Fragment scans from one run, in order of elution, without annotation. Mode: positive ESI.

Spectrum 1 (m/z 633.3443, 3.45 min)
#1 207.0604=5
#2 289.0538=18
#3 331.0754=5
#4 365.2660=12
#5 367.2713=4
#6 383.2841=9
#7 385.2909=5
#8 587.3353=11
#9 588.3253=6
#10 589.3494=7
#11 630.3071=10
#12 631.2230=8
#13 631.3284=100
#14 633.3407=55

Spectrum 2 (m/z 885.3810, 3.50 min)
#1 151.0402=14
#2 157.0993=21
#3 186.0950=16
#4 189.0416=12
#5 205.1210=23
#6 207.0767=23
#7 233.1197=12
#8 269.0834=13
#9 422.0468=15
#10 427.1660=13
#11 457.1124=13
#12 459.0652=13
#13 693.2386=12
#14 885.3730=100

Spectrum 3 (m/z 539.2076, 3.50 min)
#1 177.0579=9
#2 255.0229=10
#3 281.0795=14
#4 331.1552=12
#5 386.4767=10
#6 435.1689=20
#7 453.1743=63
#8 479.0483=10
#9 498.5050=13
#10 507.5021=17
#11 536.1386=10
#12 536.1791=11
#13 537.2427=14
#14 539.2117=100

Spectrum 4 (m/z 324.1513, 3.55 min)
#1 98.9726=27
#2 133.0991=30
#3 158.9963=39
#4 184.9746=37
#5 194.1267=28
#6 254.1439=26
#7 281.0789=45
#8 285.1115=31
#9 291.1365=40
#10 292.1451=44
#11 300.1391=61
#12 314.1366=30
#13 315.1424=100
#14 324.1539=67

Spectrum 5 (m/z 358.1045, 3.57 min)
#1 85.0267=17
#2 129.0535=15
#3 153.0177=37
#4 161.0583=19
#5 237.0304=10
#6 250.0424=9
#7 253.0536=15
#8 287.0894=44
#9 288.0916=9
#10 317.0788=67
#11 326.0847=43
#12 335.0871=100
#13 336.0909=11
#14 343.0492=19

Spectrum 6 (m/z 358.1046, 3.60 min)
#1 85.0272=37
#2 110.9701=16
#3 147.0631=16
#4 161.0564=36
#5 196.0365=16
#6 287.0924=71
#7 296.3091=18
#8 317.0778=49
#9 319.0460=16
#10 319.0702=16
#11 326.0841=47
#12 335.0912=100
#13 356.1696=22
#14 358.1032=17

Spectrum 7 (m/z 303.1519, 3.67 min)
#1 137.0653=3
#2 140.1607=2
#3 158.9976=3
#4 178.0960=3
#5 206.0809=2
#6 213.1089=2
#7 241.1018=4
#8 244.9855=2
#9 259.0929=5
#10 275.0991=2
#11 279.0848=3
#12 288.1431=8
#13 294.1555=5
#14 303.1530=100

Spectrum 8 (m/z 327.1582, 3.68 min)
#1 137.0562=12
#2 201.0730=12
#3 211.0721=15
#4 219.0166=20
#5 224.0823=12
#6 239.0704=13
#7 241.0489=24
#8 271.1003=15
#9 293.0784=13
#10 297.1075=21
#11 304.0934=12
#12 305.1103=12
#13 317.1454=13
#14 327.1551=100

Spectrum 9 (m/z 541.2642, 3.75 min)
#1 109.0992=27
#2 123.1161=23
#3 177.0598=24
#4 191.1411=26
#5 275.1979=100
#6 281.0807=23
#7 288.0914=22
#8 293.2101=98
#9 303.1532=39
#10 385.1521=27
#11 498.4791=33
#12 507.4983=76
#13 510.0088=49
#14 539.2056=29

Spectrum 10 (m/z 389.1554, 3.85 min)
#1 130.0640=24
#2 145.0262=2
#3 145.0543=2
#4 170.0548=3
#5 187.0992=4
#6 204.1077=2
#7 227.0892=3
#8 236.0749=2
#9 266.0851=2
#10 327.1504=3
#11 349.1294=2
#12 362.1407=2
#13 382.1567=2
#14 389.1571=100

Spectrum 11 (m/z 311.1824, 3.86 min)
#1 83.0197=9
#2 142.1222=7
#3 157.0899=7
#4 179.0349=10
#5 193.0888=7
#6 259.0602=7
#7 260.9177=8
#8 267.1202=9
#9 268.1094=8
#10 268.3252=8
#11 290.1064=14
#12 298.0926=7
#13 309.1284=13
#14 311.1815=100

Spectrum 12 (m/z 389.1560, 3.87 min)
#1 130.0649=22
#2 159.0789=2
#3 170.0595=5
#4 171.1131=2
#5 187.0977=2
#6 269.0794=2
#7 325.1197=2
#8 349.1375=2
#9 360.1321=2
#10 362.1215=2
#11 365.1517=2
#12 375.1534=5
#13 380.6541=3
#14 389.1546=100

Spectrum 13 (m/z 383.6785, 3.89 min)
#1 130.0639=4
#2 153.0208=4
#3 287.1267=4
#4 313.1385=4
#5 326.6637=3
#6 330.1221=3
#7 360.6783=4
#8 361.6588=3
#9 369.1696=3
#10 369.6786=10
#11 374.6713=14
#12 375.1771=7
#13 376.6879=4
#14 383.6770=100

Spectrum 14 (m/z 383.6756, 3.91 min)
#1 177.1079=4
#2 201.0513=3
#3 222.0143=3
#4 239.0948=4
#5 288.1437=3
#6 304.0919=3
#7 313.1369=7
#8 341.1635=4
#9 362.1681=3
#10 368.6737=8
#11 369.6782=5
#12 374.6726=15
#13 376.6872=5
#14 383.6759=100

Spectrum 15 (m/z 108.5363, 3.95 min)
#1 86.0045=100
#2 87.0044=88
#3 97.0861=88
#4 104.0148=94

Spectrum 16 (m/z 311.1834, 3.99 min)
#1 74.9964=8
#2 81.0683=8
#3 105.0318=6
#4 123.0110=8
#5 179.1065=10
#6 245.9877=6
#7 264.9724=8
#8 269.0802=7
#9 286.1347=7
#10 286.9276=6
#11 299.0713=6
#12 300.0902=12
#13 301.1201=6
#14 311.1808=100

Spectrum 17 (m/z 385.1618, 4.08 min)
#1 180.1129=14
#2 196.0900=11
#3 215.0365=26
#4 216.0369=19
#5 225.0942=14
#6 230.9938=14
#7 231.1086=12
#8 233.0414=13
#9 251.0690=11
#10 252.1351=19
#11 266.1017=10
#12 317.1192=11
#13 321.1496=13
#14 385.1621=100

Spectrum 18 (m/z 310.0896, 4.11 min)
#1 163.0394=12
#2 177.0055=21
#3 219.0264=12
#4 237.2652=13
#5 245.1913=11
#6 254.0778=12
#7 259.1294=15
#8 265.1234=17
#9 268.1024=13
#10 288.0981=11
#11 289.0887=12
#12 291.2847=14
#13 307.1343=13
#14 310.0923=100

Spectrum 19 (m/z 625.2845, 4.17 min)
#1 98.0309=6
#2 239.0804=6
#3 267.1572=6
#4 290.1544=7
#5 361.0980=8
#6 377.2306=9
#7 378.2369=7
#8 539.2783=19
#9 578.0922=7
#10 581.2398=14
#11 581.2946=42
#12 582.2994=15
#13 622.0290=41
#14 625.2800=100

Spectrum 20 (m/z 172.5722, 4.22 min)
#1 84.9602=11
#2 117.0360=9
#3 122.0190=20
#4 143.0614=19
#5 150.0127=100
#6 152.0607=20
#7 152.9599=14
#8 156.9746=10
#9 157.0799=13
#10 161.0350=18
#11 161.0668=24
#12 169.0522=20
#13 170.0382=12
#14 171.0506=13

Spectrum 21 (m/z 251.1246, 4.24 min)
#1 120.9851=7
#2 140.9911=8
#3 175.0261=10
#4 179.0654=8
#5 193.0165=10
#6 200.9441=15
#7 201.9798=9
#8 203.9633=8
#9 226.9377=12
#10 232.9638=12
#11 234.9476=10
#12 249.0892=5
#13 249.2558=6
#14 251.1229=100

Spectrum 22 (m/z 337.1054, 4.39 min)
#1 131.0820=9
#2 154.0428=8
#3 197.0163=8
#4 199.0184=8
#5 203.0575=16
#6 205.0484=9
#7 250.8725=8
#8 271.0863=9
#9 271.1198=13
#10 312.9190=8
#11 314.1344=9
#12 330.9301=8
#13 335.1877=9
#14 337.1052=100

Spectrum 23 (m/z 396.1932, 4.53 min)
#1 228.0653=5
#2 262.1176=6
#3 317.1415=5
#4 333.0408=5
#5 364.6588=4
#6 373.6902=8
#7 374.1910=5
#8 382.1898=19
#9 382.6913=7
#10 387.1801=5
#11 387.6776=8
#12 388.1832=5
#13 388.6797=4
#14 396.1927=100

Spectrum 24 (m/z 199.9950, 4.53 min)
#1 103.0408=16
#2 111.0435=18
#3 124.9998=31
#4 141.0167=16
#5 158.0003=26
#6 159.0193=17
#7 174.9707=16
#8 175.9727=38
#9 176.0143=32
#10 176.9803=100
#11 178.1582=17
#12 181.1198=30
#13 194.9918=15
#14 199.9947=84

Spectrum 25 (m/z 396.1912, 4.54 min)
#1 165.0835=2
#2 226.0935=2
#3 251.1084=1
#4 281.1321=2
#5 360.7785=1
#6 373.1949=2
#7 373.6846=2
#8 382.1925=7
#9 382.6982=3
#10 387.6779=3
#11 389.1945=3
#12 394.2123=2
#13 394.6665=2
#14 396.1913=100

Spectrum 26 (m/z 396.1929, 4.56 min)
#1 165.0937=6
#2 290.9013=2
#3 318.3929=3
#4 334.1628=3
#5 347.1924=4
#6 349.0528=3
#7 361.8335=2
#8 374.1736=3
#9 376.1775=4
#10 382.1934=14
#11 382.6953=3
#12 387.6885=4
#13 389.1708=3
#14 396.1935=100

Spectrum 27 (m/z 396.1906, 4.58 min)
#1 243.1317=4
#2 252.1222=4
#3 274.1516=6
#4 282.1365=4
#5 346.1630=4
#6 353.6799=4
#7 365.6918=4
#8 366.6671=6
#9 368.7910=4
#10 374.1905=5
#11 382.1945=10
#12 382.6939=7
#13 387.1878=4
#14 396.1931=100

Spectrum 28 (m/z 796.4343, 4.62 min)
#1 89.0678=11
#2 133.0653=15
#3 145.0508=14
#4 175.1094=11
#5 177.1159=10
#6 209.1147=11
#7 231.1753=12
#8 398.2542=11
#9 443.2595=13
#10 531.3450=18
#11 545.8149=10
#12 715.3926=15
#13 757.3898=38
#14 796.4279=100

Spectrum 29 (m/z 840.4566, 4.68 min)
#1 89.0601=33
#2 121.0638=22
#3 133.0846=39
#4 230.0922=18
#5 231.1750=20
#6 275.2001=35
#7 517.0489=15
#8 575.3795=25
#9 612.8483=15
#10 625.3539=20
#11 759.4198=22
#12 801.4152=37
#13 837.9766=15
#14 840.4507=100

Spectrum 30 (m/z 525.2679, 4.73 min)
#1 121.0994=11
#2 175.1494=16
#3 217.1590=11
#4 218.1565=8
#5 218.2063=8
#6 259.2071=28
#7 261.0668=8
#8 277.1494=11
#9 277.2155=100
#10 278.2133=16
#11 353.8312=8
#12 361.0269=9
#13 410.2229=9
#14 500.4879=9

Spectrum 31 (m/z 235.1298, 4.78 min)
#1 76.9706=6
#2 117.9987=6
#3 202.9564=7
#4 203.9429=7
#5 212.9672=4
#6 214.9517=7
#7 219.0704=6
#8 221.9640=8
#9 226.9695=4
#10 229.0833=5
#11 229.9963=10
#12 231.0470=5
#13 231.2031=7
#14 235.1295=100

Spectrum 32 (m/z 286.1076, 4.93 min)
#1 180.0605=7
#2 197.0769=8
#3 200.0816=6
#4 223.0637=12
#5 225.0748=13
#6 240.0714=7
#7 244.9509=7
#8 253.0749=17
#9 256.0610=8
#10 258.0818=12
#11 265.9533=9
#12 271.0875=24
#13 272.0869=6
#14 286.1106=100

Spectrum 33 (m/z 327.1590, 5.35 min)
#1 159.0459=29
#2 171.0876=33
#3 211.0531=33
#4 222.8984=42
#5 227.0304=49
#6 239.0680=45
#7 253.0796=67
#8 271.0889=100
#9 280.9401=36
#10 285.1102=41
#11 292.9179=32
#12 297.1203=62
#13 298.1192=44
#14 299.9019=29

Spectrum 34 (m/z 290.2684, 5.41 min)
#1 122.0818=10
#2 127.0356=8
#3 187.0619=10
#4 204.0734=8
#5 215.0676=9
#6 242.2456=29
#7 251.0618=15
#8 251.9428=16
#9 256.1789=8
#10 266.0739=11
#11 267.8732=10
#12 271.9325=9
#13 275.0728=12
#14 290.2654=100

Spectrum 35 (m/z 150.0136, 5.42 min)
#1 82.0619=14
#2 111.0138=12
#3 128.0232=26
#4 131.9292=8
#5 131.9999=5
#6 140.0305=14
#7 142.0449=16
#8 145.9824=11
#9 146.0252=22
#10 150.0134=100

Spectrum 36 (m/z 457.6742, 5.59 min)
#1 85.8883=25
#2 130.0303=31
#3 149.0646=22
#4 158.0260=37
#5 171.0734=25
#6 179.0463=36
#7 229.0881=23
#8 233.0553=22
#9 289.0859=24
#10 297.9337=30
#11 307.0811=100
#12 365.9465=23
#13 370.8852=20
#14 415.8311=22

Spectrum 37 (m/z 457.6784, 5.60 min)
#1 130.0519=42
#2 158.0198=27
#3 174.0715=25
#4 233.0570=52
#5 243.0761=32
#6 307.0796=100
#7 308.0890=38
#8 337.8610=26
#9 374.8894=27
#10 380.3975=29
#11 432.2055=26
#12 437.3394=34
#13 455.3537=57
#14 457.6779=45

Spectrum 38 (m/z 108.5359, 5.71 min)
#1 86.9907=61
#2 96.0084=100
#3 98.0131=64
#4 98.8989=27
#5 105.0140=68

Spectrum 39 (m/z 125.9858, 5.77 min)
#1 84.9595=100
#2 102.9761=13
#3 111.9956=7
#4 120.9842=9
#5 125.9848=13

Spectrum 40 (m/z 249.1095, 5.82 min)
#1 154.0827=5
#2 161.0785=6
#3 166.0773=7
#4 178.0090=7
#5 207.1341=5
#6 213.9131=7
#7 215.0719=5
#8 225.9774=6
#9 226.9970=7
#10 229.0892=9
#11 236.0769=7
#12 245.9801=5
#13 247.1020=4
#14 249.1085=100

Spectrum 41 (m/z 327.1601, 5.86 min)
#1 133.0626=22
#2 213.0527=22
#3 221.0898=19
#4 241.0464=32
#5 254.0904=32
#6 259.0917=26
#7 263.9041=36
#8 267.0987=22
#9 271.0941=42
#10 285.1139=100
#11 293.1508=28
#12 297.1118=50
#13 321.2305=25
#14 325.2734=26

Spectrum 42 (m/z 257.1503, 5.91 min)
#1 115.0501=10
#2 201.0544=19
#3 205.0517=19
#4 213.0536=13
#5 225.9324=15
#6 227.0579=9
#7 229.0469=16
#8 234.9460=22
#9 234.9812=9
#10 243.1254=11
#11 250.9409=10
#12 252.9484=23
#13 253.9457=11
#14 257.1508=100

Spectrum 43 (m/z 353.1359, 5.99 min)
#1 92.0270=9
#2 125.0177=9
#3 183.0358=12
#4 268.3047=10
#5 308.3476=10
#6 309.9104=15
#7 321.1070=100
#8 322.1044=17
#9 331.4032=9
#10 331.8745=10
#11 332.8802=11
#12 338.8781=10
#13 340.8886=13
#14 345.0760=9

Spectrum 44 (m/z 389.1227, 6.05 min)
#1 169.0099=48
#2 197.0193=40
#3 239.0774=38
#4 283.8983=67
#5 307.3804=37
#6 319.8928=42
#7 330.9333=50
#8 332.0855=37
#9 345.0603=51
#10 349.1169=37
#11 350.0110=39
#12 359.0737=100
#13 360.0926=37
#14 370.8919=49

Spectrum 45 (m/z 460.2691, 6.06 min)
#1 119.0848=97
#2 120.0877=6
#3 135.0803=35
#4 257.0771=7
#5 281.1360=21
#6 286.8845=5
#7 287.3419=9
#8 351.8574=5
#9 370.8755=6
#10 371.8752=6
#11 415.1696=10
#12 415.2128=100
#13 416.2236=19
#14 460.2641=42

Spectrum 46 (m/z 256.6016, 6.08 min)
#1 107.0841=91
#2 135.0807=81
#3 173.0537=71
#4 176.9340=47
#5 178.0565=76
#6 199.0679=43
#7 225.0212=54
#8 229.0485=91
#9 234.9532=87
#10 236.0838=63
#11 237.0820=46
#12 245.1040=59
#13 248.1047=46
#14 252.9452=100

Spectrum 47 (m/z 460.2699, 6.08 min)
#1 107.0876=4
#2 119.0850=100
#3 120.0879=7
#4 129.0535=4
#5 133.0842=3
#6 135.0788=32
#7 136.0856=5
#8 179.0555=3
#9 281.1410=12
#10 282.1437=8
#11 412.0260=3
#12 415.2100=49
#13 416.2142=14
#14 460.2713=31

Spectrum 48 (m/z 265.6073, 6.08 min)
#1 107.0846=14
#2 135.0818=20
#3 138.1372=10
#4 146.9958=10
#5 169.0493=29
#6 178.0579=43
#7 191.0301=10
#8 210.0668=12
#9 227.0817=10
#10 228.0831=10
#11 236.0888=30
#12 239.9351=12
#13 245.0964=73
#14 254.0990=100

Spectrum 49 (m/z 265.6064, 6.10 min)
#1 119.0885=11
#2 135.0797=11
#3 156.0443=22
#4 156.9674=12
#5 169.0524=12
#6 178.0579=26
#7 179.0265=9
#8 197.0135=13
#9 198.9526=10
#10 214.0822=10
#11 242.9409=9
#12 245.0949=100
#13 251.0553=9
#14 254.0981=54

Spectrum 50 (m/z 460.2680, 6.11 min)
#1 118.8468=12
#2 119.0595=13
#3 119.0850=64
#4 135.0823=41
#5 229.0855=20
#6 281.1395=32
#7 311.8880=11
#8 329.8880=12
#9 388.8444=16
#10 415.2093=100
#11 416.2108=15
#12 426.4670=17
#13 446.8705=11
#14 460.2703=39

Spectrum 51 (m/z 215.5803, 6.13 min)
#1 128.0141=16
#2 137.0195=22
#3 152.0297=13
#4 155.0348=13
#5 161.0372=58
#6 163.0362=37
#7 165.0432=11
#8 170.0403=89
#9 175.0354=9
#10 186.0647=46
#11 187.0320=10
#12 195.0660=100
#13 204.0739=67
#14 213.0815=15

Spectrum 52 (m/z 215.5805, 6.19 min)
#1 81.0703=27
#2 115.0668=13
#3 128.0109=21
#4 137.0174=32
#5 160.0338=15
#6 161.0374=49
#7 163.0361=24
#8 170.0391=100
#9 179.0436=12
#10 186.0589=40
#11 193.0588=16
#12 195.0707=90
#13 200.9459=14
#14 204.0742=95

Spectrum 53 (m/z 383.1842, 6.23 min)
#1 157.0028=7
#2 185.0177=19
#3 221.1431=7
#4 257.0903=7
#5 290.8908=6
#6 300.8965=8
#7 313.1057=8
#8 313.1431=12
#9 334.0758=6
#10 343.0315=9
#11 367.9151=9
#12 376.1163=6
#13 381.2414=6
#14 383.1821=100

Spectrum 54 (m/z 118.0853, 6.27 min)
#1 99.0105=11
#2 118.0858=100

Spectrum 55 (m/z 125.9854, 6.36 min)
#1 84.9590=100
#2 97.0083=7
#3 102.9630=4
#4 120.9735=8
#5 125.9818=7

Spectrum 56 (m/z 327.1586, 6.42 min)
#1 113.0261=36
#2 211.0696=37
#3 217.0504=36
#4 227.0781=40
#5 239.0703=35
#6 243.0963=44
#7 245.0767=40
#8 255.0680=37
#9 259.0230=49
#10 260.1102=46
#11 269.9313=38
#12 271.0926=57
#13 285.1091=62
#14 297.1125=100

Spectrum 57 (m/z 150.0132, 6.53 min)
#1 104.0120=11
#2 121.0302=5
#3 122.0168=27
#4 128.0159=12
#5 129.0750=7
#6 132.0027=27
#7 133.0056=8
#8 139.0547=16
#9 146.0254=9
#10 150.0109=100

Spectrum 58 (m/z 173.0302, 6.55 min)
#1 84.9260=13
#2 84.9589=27
#3 88.0167=14
#4 110.9770=15
#5 115.9568=12
#6 125.9760=12
#7 130.0348=12
#8 132.0032=38
#9 133.9831=17
#10 148.0132=13
#11 150.0167=100
#12 151.9321=9
#13 152.0334=16
#14 162.0018=11

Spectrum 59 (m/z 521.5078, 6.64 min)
#1 337.2784=100
#2 348.1277=11
#3 359.4155=11
#4 372.8318=13
#5 379.8460=13
#6 401.8223=14
#7 417.8372=11
#8 426.3297=13
#9 433.4996=13
#10 442.4860=12
#11 449.8028=13
#12 499.0079=12
#13 507.4948=21
#14 511.1517=12

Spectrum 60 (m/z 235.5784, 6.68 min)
#1 135.1206=10
#2 157.0148=13
#3 181.0326=21
#4 190.0361=16
#5 199.0478=10
#6 201.0677=11
#7 203.0075=13
#8 206.0571=45
#9 215.0338=12
#10 215.0667=100
#11 224.0734=69
#12 226.9476=10
#13 227.0509=9
#14 233.0708=14

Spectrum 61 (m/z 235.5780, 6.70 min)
#1 133.0594=14
#2 157.0150=12
#3 177.0330=17
#4 181.0283=13
#5 181.1915=16
#6 187.0059=14
#7 190.0333=15
#8 202.9204=13
#9 204.0447=13
#10 206.2627=14
#11 211.9602=16
#12 215.0632=100
#13 224.0692=35
#14 233.9357=16

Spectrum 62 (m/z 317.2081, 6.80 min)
#1 107.0845=19
#2 149.0592=51
#3 164.0408=12
#4 217.0418=16
#5 222.9468=12
#6 237.0960=16
#7 255.0558=13
#8 276.9160=14
#9 287.0841=11
#10 288.8913=11
#11 299.2003=12
#12 306.0980=19
#13 308.1063=15
#14 317.2067=100

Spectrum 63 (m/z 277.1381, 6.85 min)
#1 81.0699=3
#2 117.0230=2
#3 131.0023=4
#4 149.0107=7
#5 152.9841=2
#6 156.0365=22
#7 167.0216=4
#8 217.0390=1
#9 234.9500=4
#10 236.9511=2
#11 253.0103=1
#12 261.2193=1
#13 275.2796=1
#14 277.1372=100

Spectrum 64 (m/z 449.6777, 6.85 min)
#1 84.0432=29
#2 130.0491=29
#3 156.0570=6
#4 177.0333=6
#5 243.0417=8
#6 277.1288=6
#7 282.1066=12
#8 300.8855=6
#9 385.6600=5
#10 386.1923=5
#11 412.1534=8
#12 441.1561=6
#13 441.6835=8
#14 449.6783=100

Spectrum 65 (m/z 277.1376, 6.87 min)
#1 81.0684=2
#2 121.1006=2
#3 131.0001=4
#4 147.0301=4
#5 149.0114=6
#6 156.0359=20
#7 158.0315=2
#8 158.9968=2
#9 167.0230=6
#10 203.0264=2
#11 213.9227=2
#12 217.0385=2
#13 234.9496=2
#14 277.1375=100

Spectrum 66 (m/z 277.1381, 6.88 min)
#1 131.0001=5
#2 135.1194=2
#3 147.0295=3
#4 149.0090=9
#5 156.0373=12
#6 157.0307=3
#7 198.9579=2
#8 227.0238=3
#9 229.9924=6
#10 234.9492=5
#11 252.9578=3
#12 253.0034=3
#13 257.9674=3
#14 277.1374=100

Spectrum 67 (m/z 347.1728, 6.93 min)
#1 147.0329=10
#2 149.0104=10
#3 151.0772=11
#4 151.1100=11
#5 156.0345=24
#6 200.0161=11
#7 237.0561=10
#8 244.1400=11
#9 275.1514=13
#10 290.8987=11
#11 302.1574=11
#12 304.9401=15
#13 345.1413=13
#14 347.1729=100

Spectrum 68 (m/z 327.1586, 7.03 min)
#1 165.0697=12
#2 196.0811=14
#3 213.0558=20
#4 227.0671=12
#5 255.0630=15
#6 259.0892=12
#7 265.0730=12
#8 271.0952=19
#9 277.1345=14
#10 285.1086=21
#11 293.9003=13
#12 297.1082=16
#13 325.2729=14
#14 327.1622=100

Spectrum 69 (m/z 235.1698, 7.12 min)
#1 136.0068=9
#2 153.0200=9
#3 177.0324=9
#4 179.1059=16
#5 183.0511=11
#6 183.9090=8
#7 183.9734=16
#8 189.0492=9
#9 202.9498=11
#10 206.9857=11
#11 212.8958=9
#12 229.0889=14
#13 229.9988=6
#14 235.1718=100

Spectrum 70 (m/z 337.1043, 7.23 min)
#1 135.1010=5
#2 170.9555=5
#3 195.1155=5
#4 226.9388=5
#5 231.0508=6
#6 233.8606=5
#7 254.9192=5
#8 284.0845=5
#9 308.9005=7
#10 310.1064=10
#11 314.1614=6
#12 321.9019=5
#13 323.9119=5
#14 337.1022=100

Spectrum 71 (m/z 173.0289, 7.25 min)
#1 78.9971=13
#2 102.9672=6
#3 105.9882=6
#4 131.9341=6
#5 131.9884=9
#6 133.0036=5
#7 133.0443=5
#8 149.0216=9
#9 150.0129=100
#10 156.9590=11
#11 170.9932=12

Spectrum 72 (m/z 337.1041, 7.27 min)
#1 159.0315=8
#2 183.1151=7
#3 190.1347=7
#4 277.1353=8
#5 283.2231=7
#6 287.8980=7
#7 297.8944=7
#8 304.0309=9
#9 304.9434=7
#10 308.9004=16
#11 323.3584=7
#12 332.4120=11
#13 335.3887=8
#14 337.1080=100

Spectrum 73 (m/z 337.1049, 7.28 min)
#1 99.9850=12
#2 135.1157=16
#3 175.0417=12
#4 226.9536=10
#5 246.9892=9
#6 249.9050=14
#7 252.9709=18
#8 282.0830=14
#9 285.3406=10
#10 289.0942=11
#11 294.9192=11
#12 312.8938=12
#13 334.8549=9
#14 337.1046=100

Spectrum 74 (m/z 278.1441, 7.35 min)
#1 105.0694=13
#2 133.0994=13
#3 156.0118=11
#4 156.0400=11
#5 201.9225=14
#6 205.9516=12
#7 211.9555=13
#8 230.9126=12
#9 230.9359=12
#10 231.9268=12
#11 235.9604=15
#12 254.9494=11
#13 266.9444=15
#14 278.1470=100

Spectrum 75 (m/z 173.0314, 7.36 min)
#1 122.0214=9
#2 130.0373=11
#3 132.0030=29
#4 137.9628=7
#5 148.9715=8
#6 149.9407=4
#7 149.9633=12
#8 149.9814=10
#9 150.0134=100
#10 151.9785=11
#11 162.0097=13
#12 170.0040=10
#13 173.0313=12

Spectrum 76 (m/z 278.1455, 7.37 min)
#1 93.0665=12
#2 95.0470=10
#3 149.0113=16
#4 156.0323=9
#5 169.9277=9
#6 171.0146=8
#7 217.9470=10
#8 235.9510=9
#9 236.9468=13
#10 245.1024=10
#11 253.9222=9
#12 266.9610=12
#13 268.8416=15
#14 278.1450=100

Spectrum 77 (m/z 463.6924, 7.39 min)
#1 84.0432=41
#2 130.0477=39
#3 131.0483=9
#4 177.0333=9
#5 252.0964=9
#6 273.1038=9
#7 335.2585=19
#8 399.1758=11
#9 399.6708=8
#10 426.1721=22
#11 426.6872=9
#12 459.2133=20
#13 460.2216=21
#14 463.6936=100

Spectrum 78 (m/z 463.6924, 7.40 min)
#1 84.0441=8
#2 130.0494=27
#3 140.0201=6
#4 237.1122=4
#5 243.0462=4
#6 282.1067=4
#7 335.2618=26
#8 336.2668=6
#9 383.1603=7
#10 426.1757=13
#11 426.6780=6
#12 448.1807=7
#13 459.2136=7
#14 463.6916=100

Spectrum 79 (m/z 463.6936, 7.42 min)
#1 109.1013=28
#2 121.0973=9
#3 130.0505=18
#4 177.0357=40
#5 185.0420=12
#6 236.1072=10
#7 335.2596=100
#8 336.2624=19
#9 383.1543=12
#10 401.8495=13
#11 426.1729=13
#12 455.1747=12
#13 459.2137=12
#14 463.6971=56

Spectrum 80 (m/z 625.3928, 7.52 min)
#1 107.0845=2
#2 156.0761=3
#3 199.0918=3
#4 354.8923=3
#5 365.1339=3
#6 389.8382=3
#7 450.7956=3
#8 501.9666=2
#9 517.4632=2
#10 551.2661=2
#11 622.0306=11
#12 622.4453=4
#13 623.0458=4
#14 625.3929=100

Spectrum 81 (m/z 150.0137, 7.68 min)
#1 122.0110=12
#2 132.0020=18
#3 150.0136=100

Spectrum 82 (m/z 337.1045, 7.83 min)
#1 95.0799=8
#2 98.9832=8
#3 116.9943=6
#4 160.1264=7
#5 182.0680=8
#6 190.9428=8
#7 261.0752=8
#8 282.9077=8
#9 283.9319=10
#10 312.9125=7
#11 313.8736=8
#12 328.9278=9
#13 330.9200=13
#14 337.1080=100

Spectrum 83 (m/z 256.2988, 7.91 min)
#1 117.0931=28
#2 172.0840=44
#3 205.0539=36
#4 213.0647=41
#5 213.9209=25
#6 214.9509=32
#7 217.0518=100
#8 220.9440=27
#9 227.0679=50
#10 231.0659=34
#11 231.9311=36
#12 234.9431=36
#13 252.9534=30
#14 256.3015=31

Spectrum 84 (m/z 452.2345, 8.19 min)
#1 249.0735=16
#2 267.0906=26
#3 285.1030=48
#4 313.2757=13
#5 344.9034=13
#6 345.8932=13
#7 351.8808=13
#8 358.8868=13
#9 414.4329=15
#10 431.3471=18
#11 433.4949=15
#12 435.1165=13
#13 441.3865=13
#14 452.2388=100

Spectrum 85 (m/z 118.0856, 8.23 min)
#1 112.9557=5
#2 118.0854=100

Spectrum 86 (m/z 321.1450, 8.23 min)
#1 185.0186=11
#2 189.1064=12
#3 222.0943=7
#4 229.0855=8
#5 242.0351=6
#6 264.9327=6
#7 266.8918=7
#8 270.8913=6
#9 276.9501=9
#10 277.9214=9
#11 281.0363=6
#12 299.9099=12
#13 319.0804=7
#14 321.1420=100

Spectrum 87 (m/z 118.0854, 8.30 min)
#1 76.9314=8
#2 118.0847=100

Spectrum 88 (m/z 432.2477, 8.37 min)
#1 244.0914=15
#2 262.2307=16
#3 276.1995=17
#4 296.1697=16
#5 316.8336=14
#6 335.1890=17
#7 346.3134=18
#8 347.8715=15
#9 349.1643=26
#10 359.8707=14
#11 361.3654=14
#12 367.1754=26
#13 381.1782=15
#14 432.2453=100

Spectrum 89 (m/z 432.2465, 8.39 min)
#1 247.0871=7
#2 325.1330=7
#3 326.8697=7
#4 331.1546=10
#5 335.1932=10
#6 367.1930=10
#7 368.3099=7
#8 369.1490=7
#9 385.9567=7
#10 409.2784=9
#11 429.8127=7
#12 430.3141=18
#13 430.4094=7
#14 432.2459=100

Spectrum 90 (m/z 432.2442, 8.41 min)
#1 81.0689=11
#2 214.9227=6
#3 290.8878=6
#4 317.1799=9
#5 335.1872=11
#6 349.1671=11
#7 367.1765=15
#8 380.3924=6
#9 385.1651=7
#10 413.9025=6
#11 429.3126=15
#12 430.2237=8
#13 430.3246=10
#14 432.2457=100

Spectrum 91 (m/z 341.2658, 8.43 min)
#1 89.0555=4
#2 229.1614=5
#3 248.9301=5
#4 261.8814=4
#5 280.2208=5
#6 281.9047=6
#7 310.1082=5
#8 319.8896=9
#9 330.8859=6
#10 336.8538=5
#11 337.2256=5
#12 337.8180=5
#13 338.9019=5
#14 341.2667=100

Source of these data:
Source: Citrus sinensis
MS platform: maXis 4G
Study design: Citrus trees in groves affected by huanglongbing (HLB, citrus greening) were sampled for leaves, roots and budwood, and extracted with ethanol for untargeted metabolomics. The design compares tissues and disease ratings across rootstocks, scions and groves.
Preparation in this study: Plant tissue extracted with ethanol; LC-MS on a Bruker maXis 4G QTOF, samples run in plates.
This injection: health: Non-Survivor; hlb disease rating: 3; strain: Ruby Red; material: Leaf; genotype: rootstock: 897 (Cleo x Flying Dragon Trifoliate)
Data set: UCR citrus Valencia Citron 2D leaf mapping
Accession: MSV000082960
